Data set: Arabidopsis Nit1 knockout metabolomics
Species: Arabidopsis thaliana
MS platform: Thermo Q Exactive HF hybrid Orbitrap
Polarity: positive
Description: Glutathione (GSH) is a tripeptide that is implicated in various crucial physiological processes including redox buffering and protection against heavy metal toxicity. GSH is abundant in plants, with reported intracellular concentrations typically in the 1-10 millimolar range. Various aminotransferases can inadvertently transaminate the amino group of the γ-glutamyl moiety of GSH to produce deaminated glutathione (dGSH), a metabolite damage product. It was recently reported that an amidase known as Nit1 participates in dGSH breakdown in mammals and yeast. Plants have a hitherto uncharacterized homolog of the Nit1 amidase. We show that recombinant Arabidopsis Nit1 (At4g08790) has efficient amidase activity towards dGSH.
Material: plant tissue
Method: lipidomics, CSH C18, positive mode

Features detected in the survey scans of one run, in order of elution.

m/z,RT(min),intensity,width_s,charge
404.778,7.47,4.8e5,4,-
951.514,7.47,4.1e5,5,1
630.598,7.47,3.8e5,2,-
716.641,7.48,2.0e6,5,1
1026.775,7.49,1.6e6,3,1
575.505,7.49,1.1e6,3,1
276.199,7.49,3.6e5,3,-
721.596,7.49,3.3e6,5,1
870.696,7.49,1.5e6,3,-
209.081,7.49,9.0e5,7,-
789.615,7.49,6.5e5,5,1
640.588,7.50,1.2e6,4,1
1031.730,7.50,7.8e5,3,1
828.649,7.50,4.4e5,4,1
519.478,7.51,1.3e6,4,1
645.544,7.51,8.7e5,7,1
692.656,7.53,8.3e5,4,1
714.639,7.53,5.3e5,4,1
541.460,7.53,3.2e5,3,1
620.577,7.55,2.0e6,4,1
647.460,7.55,1.5e6,4,1
411.786,7.55,4.6e5,4,-
802.633,7.55,4.4e5,4,1
595.473,7.55,4.3e5,4,1
680.599,7.56,1.5e6,3,1
436.342,7.56,8.3e5,12,1
744.594,7.56,7.5e5,3,1
856.726,7.56,6.0e5,5,1
685.554,7.56,3.9e5,3,1
412.288,7.56,3.9e5,2,2
822.565,7.56,3.1e5,4,-
163.133,7.57,1.8e6,70,-
214.109,7.57,4.3e5,9,-
323.197,7.57,3.5e5,10,-
279.174,7.58,3.2e5,5,-
878.707,7.60,8.4e5,4,1
780.630,7.60,8.2e5,8,-
226.952,7.60,5.5e5,11,-
317.115,7.61,5.4e5,10,-
216.923,7.61,4.8e5,10,-
684.651,7.61,4.8e5,4,1
785.586,7.61,3.8e5,4,1
413.267,7.62,2.6e6,10,1
706.633,7.62,4.7e5,4,1
781.633,7.62,4.4e5,7,-
847.644,7.63,2.5e6,4,1
876.647,7.63,5.6e5,4,1
898.628,7.63,3.6e5,4,-
854.664,7.64,1.7e6,5,1
666.604,7.65,4.8e5,4,1
671.560,7.65,4.2e5,4,-
214.071,7.65,3.7e5,19,-
670.615,7.66,5.7e5,3,1
653.588,7.66,3.7e5,3,1
842.688,7.67,2.7e6,5,1
236.168,7.67,2.2e6,60,-
425.378,7.67,7.4e5,4,1
558.525,7.67,6.7e5,4,1
716.641,7.67,6.4e5,4,1
587.504,7.67,5.5e5,3,-
383.368,7.67,4.3e5,5,-
392.778,7.67,3.7e5,4,2
826.597,7.67,3.7e5,6,1
635.577,7.67,3.4e5,3,1
492.406,7.67,3.2e5,10,1
413.802,7.68,6.9e5,4,2
899.605,7.68,6.4e5,4,1
873.619,7.68,6.1e5,5,-
407.368,7.68,3.8e5,5,-
192.169,7.69,5.1e5,4,2
207.158,7.69,3.2e5,4,-
751.640,7.69,3.2e6,4,1
151.076,7.69,1.5e6,4,1
192.163,7.69,7.4e5,4,2
766.652,7.69,7.1e5,5,1
192.414,7.69,4.4e5,4,-
908.717,7.70,1.7e6,3,1
522.562,7.70,1.7e6,4,1
886.736,7.70,1.4e6,3,1
872.618,7.70,1.1e6,4,-
789.595,7.70,1.0e6,5,1
750.630,7.70,4.2e5,7,-
532.440,7.71,4.1e5,7,-
131.163,7.72,1.6e6,2,-
546.526,7.72,6.7e5,3,1
448.841,7.72,4.8e5,3,2
613.572,7.73,1.5e6,4,1
409.383,7.73,8.5e5,3,1
630.598,7.73,8.3e5,4,1
882.029,7.73,5.5e5,4,2
892.244,7.73,4.5e5,3,1
663.455,7.73,3.5e5,11,-
653.564,7.75,7.9e5,4,1
895.538,7.75,5.0e5,4,2
425.802,7.75,4.8e5,12,-
628.589,7.75,4.8e5,4,1
634.548,7.75,4.1e5,4,-
593.551,7.75,3.2e5,4,-
214.102,7.76,1.3e6,21,-
214.074,7.76,6.6e5,39,-
214.080,7.77,1.8e6,14,-
633.544,7.77,1.2e6,4,-
784.550,7.78,2.0e6,7,1
646.594,7.78,7.0e5,5,1
226.952,7.79,5.4e5,9,-
392.779,7.79,4.2e5,6,2
216.923,7.80,4.9e5,8,-
722.646,7.80,3.6e5,4,-
835.644,7.81,3.0e6,4,1
727.601,7.81,3.6e5,4,1
214.148,7.82,3.9e5,14,-
830.688,7.83,2.0e6,5,1
395.368,7.83,6.2e5,5,1
534.423,7.83,3.3e5,5,-
265.144,7.83,3.1e5,5,-
787.601,7.85,3.1e5,4,1
537.443,7.86,3.2e5,4,-
397.384,7.87,3.3e6,3,1
782.646,7.87,1.1e6,5,1
575.505,7.87,9.5e5,3,1
690.639,7.87,9.2e5,4,1
769.488,7.87,5.8e5,6,1
1032.841,7.87,5.1e5,6,1
167.034,7.87,4.0e5,14,-
877.632,7.87,3.5e5,4,1
668.656,7.88,3.6e6,3,1
710.667,7.88,2.3e6,4,1
1002.775,7.88,1.5e6,3,1
854.665,7.88,9.3e5,3,1
1007.730,7.88,6.2e5,3,1
536.439,7.88,4.9e5,5,-
425.290,7.88,3.6e5,2,1
595.473,7.88,1.4e6,4,1
597.489,7.88,1.2e6,4,1
680.657,7.88,6.6e5,4,1
846.696,7.89,4.5e5,4,1
808.550,7.89,3.4e5,4,-
747.608,7.90,6.7e5,4,1
131.163,7.90,2.0e6,9,-
130.161,7.90,4.1e5,12,-
214.033,7.90,3.9e5,26,-
247.167,7.91,5.6e5,111,-
194.121,7.91,3.8e5,6,-
813.570,7.91,3.5e5,4,1
784.661,7.92,1.3e6,3,1
732.649,7.92,9.3e5,6,1
325.221,7.92,5.8e5,19,-
896.675,7.92,5.5e5,4,1
790.620,7.92,5.0e5,3,-
878.706,7.92,4.9e5,4,1
749.623,7.92,4.0e5,9,-
1028.792,7.92,3.8e5,3,1
893.236,7.92,3.3e5,3,-
197.118,7.92,3.2e5,2,-
976.340,7.93,3.8e5,2,1
957.273,7.94,1.1e6,3,-
958.271,7.94,1.1e6,3,1
933.273,7.94,1.0e6,3,-
934.271,7.94,1.0e6,3,1
226.561,7.94,9.1e5,3,-
226.811,7.94,8.9e5,3,2
227.061,7.94,7.8e5,3,-
789.617,7.94,7.3e5,3,-
907.366,7.94,6.1e5,3,1
226.568,7.94,5.5e5,3,-
226.818,7.94,5.4e5,3,2
907.155,7.94,5.1e5,3,-
227.068,7.94,4.5e5,3,-
1038.797,7.94,3.4e5,3,-
371.241,7.94,3.4e5,28,-
492.405,7.94,3.2e5,6,-
191.071,7.95,7.7e5,10,-
842.665,7.99,6.5e5,4,1
317.115,7.99,5.4e5,8,1
436.342,8.00,6.6e5,21,-
216.923,8.00,5.1e5,8,-
413.267,8.00,2.3e6,8,1
1037.794,8.00,4.3e5,7,-
922.733,8.01,2.8e6,4,1
900.751,8.01,2.3e6,5,1
558.559,8.01,7.3e5,3,1
878.521,8.01,5.9e5,4,2
226.952,8.01,5.9e5,9,-
323.197,8.01,3.9e5,11,-
719.581,8.01,3.6e5,4,-
623.682,8.02,1.1e6,4,1
581.636,8.02,3.6e5,3,1
637.698,8.02,3.2e5,3,-
144.175,8.03,5.5e5,54,-
867.648,8.03,7.1e5,4,1
722.646,8.04,5.0e5,4,1
862.693,8.05,1.8e6,3,1
784.661,8.05,1.2e6,3,1
823.643,8.05,9.9e5,6,-
705.519,8.05,6.1e5,6,1
409.384,8.05,4.4e5,4,1
819.627,8.06,2.7e6,5,1
663.534,8.06,1.6e6,5,1
715.547,8.06,8.7e5,5,-
161.887,8.06,3.3e5,4,-
883.037,8.06,8.6e5,3,2
625.577,8.07,3.2e6,4,1
818.688,8.07,2.6e6,4,1
670.637,8.07,2.2e6,5,1
383.368,8.07,1.2e6,4,1
160.648,8.07,7.9e5,4,-
669.616,8.07,6.5e5,5,-
197.081,8.07,4.8e5,4,-
160.652,8.07,4.8e5,4,-
151.889,8.07,4.7e5,4,-
712.682,8.07,4.3e5,3,-
160.899,8.07,3.4e5,4,-
214.146,8.08,4.4e5,13,-
131.163,8.09,1.7e6,2,-
665.539,8.09,3.2e5,2,-
214.074,8.10,6.5e5,22,-
824.647,8.11,5.6e5,6,1
749.624,8.12,5.3e5,5,1
925.710,8.12,3.2e5,3,-
216.923,8.15,6.3e5,6,-
226.952,8.15,6.3e5,7,-
849.659,8.15,4.6e5,5,1
413.267,8.16,2.8e6,5,1
708.630,8.16,4.9e5,3,1
830.664,8.16,3.7e5,4,1
436.342,8.17,5.5e5,10,1
317.115,8.17,5.0e5,5,-
547.509,8.18,4.2e5,5,1
716.653,8.18,1.8e6,4,1
163.133,8.19,1.8e6,29,-
214.106,8.19,7.0e5,26,-
214.071,8.19,4.2e5,7,-
784.550,8.22,6.8e5,3,-
967.264,8.22,4.1e5,3,1
409.383,8.22,3.4e5,4,-
966.263,8.22,3.4e5,3,-
676.604,8.22,3.3e5,3,1
214.145,8.23,3.4e5,14,-
338.342,8.24,4.1e5,5,-
597.489,8.24,3.8e6,4,1
846.294,8.24,6.4e5,3,1
720.652,8.24,5.2e5,4,1
532.440,8.24,4.3e5,12,-
644.599,8.24,4.2e5,3,-
595.472,8.25,6.4e5,4,1
765.010,8.25,3.4e5,3,1
159.011,8.27,9.6e5,27,-
599.504,8.27,7.9e5,5,1
853.633,8.27,3.8e5,3,-
492.405,8.27,3.6e5,12,1
194.121,8.27,3.6e5,10,-
401.290,8.27,2.1e6,4,1
615.536,8.27,1.8e6,3,1
858.682,8.27,1.2e6,4,-
884.040,8.27,5.5e5,4,2
694.636,8.27,5.1e5,3,1
840.668,8.27,4.8e5,3,-
876.708,8.27,4.2e5,4,1
208.172,8.27,3.8e5,3,-
872.577,8.27,3.2e5,7,-
214.109,8.28,3.6e5,5,-
878.662,8.29,8.1e5,4,1
425.378,8.29,2.3e6,4,1
698.644,8.29,1.8e6,3,1
663.609,8.29,1.4e6,3,1
681.618,8.29,1.4e6,2,-
407.368,8.29,1.2e6,4,1
203.180,8.29,1.1e6,6,-
583.443,8.29,1.0e6,5,-
768.724,8.29,7.4e5,4,1
445.382,8.29,6.8e5,4,1
883.037,8.29,6.7e5,4,2
812.582,8.29,6.3e5,5,1
134.107,8.29,6.2e5,6,-
132.138,8.29,4.9e5,63,-
924.744,8.29,4.8e5,4,-
699.595,8.29,3.5e5,5,1
536.487,8.29,3.4e5,3,-
595.491,8.30,5.6e5,4,1
391.336,8.31,1.5e6,4,-
413.321,8.31,8.3e5,5,1
553.441,8.32,3.4e6,5,1
268.219,8.32,1.6e6,5,2
177.164,8.32,1.4e6,4,1
134.358,8.32,9.6e5,5,-
134.362,8.32,6.4e5,5,-
231.211,8.32,6.0e5,5,-
724.661,8.32,4.3e5,3,1
134.110,8.32,4.1e5,5,-
134.610,8.32,3.4e5,4,-
444.375,8.32,5.3e5,6,-
335.274,8.32,4.2e5,3,-
858.721,8.33,3.4e6,4,1
863.675,8.33,2.0e6,5,-
749.624,8.33,1.6e6,4,1
457.383,8.33,5.6e5,5,-
392.340,8.33,5.2e5,3,-
325.289,8.33,4.8e5,6,-
179.415,8.33,4.6e5,4,-
865.681,8.33,4.2e5,4,-
381.352,8.33,4.1e5,3,-
179.164,8.34,7.5e5,4,-
341.321,8.34,6.6e5,3,-
393.291,8.34,4.4e5,13,-
189.164,8.34,3.2e5,4,-
150.027,8.34,3.4e6,24,-
698.662,8.34,3.0e6,3,1
214.101,8.34,1.1e6,12,-
179.170,8.34,4.8e5,4,-
477.446,8.34,4.7e5,4,-
149.133,8.34,4.2e5,3,-
327.305,8.34,4.0e5,3,-
217.195,8.34,3.8e5,5,-
586.557,8.34,3.7e5,3,1
191.180,8.34,3.6e5,4,-
205.196,8.34,3.1e5,3,-
676.604,8.35,2.3e6,5,1
864.678,8.35,1.2e6,5,-
766.651,8.35,9.7e5,7,1
850.619,8.35,9.2e5,4,1
737.601,8.36,6.4e5,4,1
771.606,8.36,4.1e5,3,1
652.567,8.38,3.8e5,3,1
698.588,8.39,1.8e6,3,1
209.081,8.39,1.4e6,2,-
867.536,8.39,6.5e5,2,2
889.691,8.39,5.3e5,2,1
884.735,8.39,4.5e5,3,1
167.034,8.39,3.9e5,4,-
214.074,8.41,6.4e5,13,-
1008.290,8.42,2.0e6,2,1
1031.291,8.42,1.8e6,2,1
245.065,8.42,1.7e6,3,-
245.315,8.42,1.6e6,3,-
245.565,8.42,1.5e6,3,2
1007.290,8.42,1.5e6,5,-
245.073,8.42,1.0e6,3,-
245.323,8.42,9.9e5,3,-
245.573,8.42,9.9e5,3,-
409.383,8.42,9.5e5,5,1
245.815,8.42,8.5e5,3,-
983.397,8.42,5.6e5,3,-
966.256,8.42,5.5e5,4,1
245.823,8.42,5.4e5,3,-
965.255,8.42,5.3e5,3,-
325.221,8.42,4.9e5,17,-
1050.357,8.42,4.5e5,3,1
151.028,8.42,3.2e5,2,-
214.032,8.43,4.2e5,9,-
135.084,8.45,3.2e5,5,-
864.706,8.45,3.4e6,3,1
869.665,8.45,2.1e6,3,1
714.656,8.45,1.1e6,4,1
279.145,8.45,4.6e5,50,-
756.994,8.45,4.1e5,3,2
130.161,8.45,3.9e5,13,-
658.614,8.46,5.7e5,3,1
871.574,8.46,3.3e5,2,1
279.153,8.47,8.1e5,3,-
308.208,8.47,3.9e5,10,-
696.688,8.47,7.0e5,4,1
840.688,8.50,7.2e5,4,1
197.081,8.50,5.6e5,3,-
795.630,8.51,3.8e6,4,1
918.755,8.51,7.9e5,5,-
911.654,8.51,7.9e5,4,1
882.735,8.51,5.0e5,3,1
839.668,8.51,4.9e5,4,-
960.804,8.51,4.5e5,4,1
135.084,8.53,3.2e5,7,-
142.004,8.54,3.4e5,17,-
919.759,8.55,5.0e5,4,-
917.735,8.55,4.8e5,4,-
666.583,8.55,9.0e5,5,1
240.269,8.55,4.0e5,4,-
214.034,8.57,3.2e5,3,-
599.504,8.59,7.4e5,4,1
597.489,8.59,8.6e5,4,1
766.651,8.60,1.3e6,8,1
522.562,8.60,4.6e5,4,1
747.609,8.60,4.5e5,6,1
710.646,8.61,5.5e5,3,1
749.622,8.61,3.7e5,3,-
941.653,8.64,5.8e5,5,1
131.163,8.67,2.2e6,31,-
675.591,8.67,2.1e6,3,1
209.081,8.67,1.1e6,4,-
191.071,8.67,1.1e6,3,-
670.636,8.67,1.0e6,3,1
716.673,8.67,9.4e5,4,1
350.255,8.67,7.9e5,212,-
436.342,8.67,5.9e5,13,-
635.598,8.67,5.4e5,4,1
1042.282,8.67,5.3e5,3,1
1041.284,8.67,4.8e5,4,-
851.674,8.67,4.7e5,4,1
1015.810,8.67,4.3e5,7,1
1040.283,8.67,4.0e5,4,-
878.725,8.68,3.9e5,3,1
1016.849,8.69,6.7e5,4,1
